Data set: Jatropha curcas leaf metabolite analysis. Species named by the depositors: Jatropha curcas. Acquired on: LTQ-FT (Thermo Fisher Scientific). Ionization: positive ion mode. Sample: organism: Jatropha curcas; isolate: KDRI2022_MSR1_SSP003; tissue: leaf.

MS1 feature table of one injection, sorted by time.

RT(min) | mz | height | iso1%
46.93 | 309.998 | 3.2e4 | 12
47.30 | 309.998 | 2.5e4 | 14
47.40 | 235.181 | 5.3e4 | 17
47.46 | 376.038 | 5.1e4 | 20
47.46 | 308.001 | 3.2e4 | -
47.73 | 308.002 | 2.4e4 | -
47.89 | 1124.683 | 1.4e5 | -
47.89 | 643.254 | 1.0e5 | 39
47.89 | 621.271 | 9.5e4 | 40
47.89 | 376.038 | 4.4e4 | 17
48.03 | 1123.680 | 2.0e5 | -
48.10 | 235.181 | 4.9e4 | -
48.10 | 376.038 | 4.4e4 | 20
48.41 | 376.038 | 4.6e4 | -
48.45 | 235.178 | 2.5e4 | -
48.65 | 376.038 | 4.2e4 | -
48.69 | 308.001 | 3.2e4 | -
48.69 | 309.998 | 2.7e4 | -
48.80 | 1124.650 | 2.3e4 | -
48.86 | 235.181 | 4.2e4 | -
49.00 | 1123.647 | 3.4e4 | -
49.04 | 309.998 | 2.7e4 | 13
49.07 | 376.038 | 4.3e4 | 19
49.23 | 1125.686 | 5.3e4 | -
49.30 | 235.181 | 3.6e4 | -
49.33 | 309.999 | 2.4e4 | -
49.43 | 235.181 | 4.5e4 | -
49.43 | 308.001 | 2.8e4 | -
49.54 | 309.998 | 2.3e4 | -
49.75 | 308.001 | 2.5e4 | -
49.78 | 235.181 | 4.7e4 | 14
49.85 | 309.999 | 2.3e4 | 16
49.99 | 376.038 | 3.5e4 | 21
50.07 | 308.001 | 1.1e5 | 13
50.07 | 540.613 | 2.7e4 | 51
50.07 | 307.994 | 2.6e4 | 15
50.13 | 311.995 | 2.7e4 | 17
50.23 | 308.002 | 2.5e4 | -
50.42 | 304.641 | 3.5e4 | 23
50.45 | 607.266 | 2.6e4 | 33
51.04 | 810.401 | 5.9e4 | 39
51.83 | 609.282 | 1.1e6 | 24
51.83 | 810.418 | 3.3e5 | 86
51.83 | 304.642 | 7.2e4 | -
51.83 | 1101.699 | 6.0e4 | 67
51.83 | 821.409 | 3.9e4 | 87
51.83 | 397.214 | 3.1e4 | 16
51.83 | 625.277 | 2.6e4 | -
52.34 | 607.266 | 2.8e4 | 29
52.64 | 609.257 | 1.0e5 | 43
52.64 | 810.373 | 6.0e4 | 87
52.64 | 810.902 | 5.6e4 | 19
52.64 | 610.276 | 2.9e4 | -
53.14 | 810.418 | 6.6e4 | -
53.88 | 810.419 | 2.6e4 | 87
54.33 | 810.418 | 2.6e4 | 85
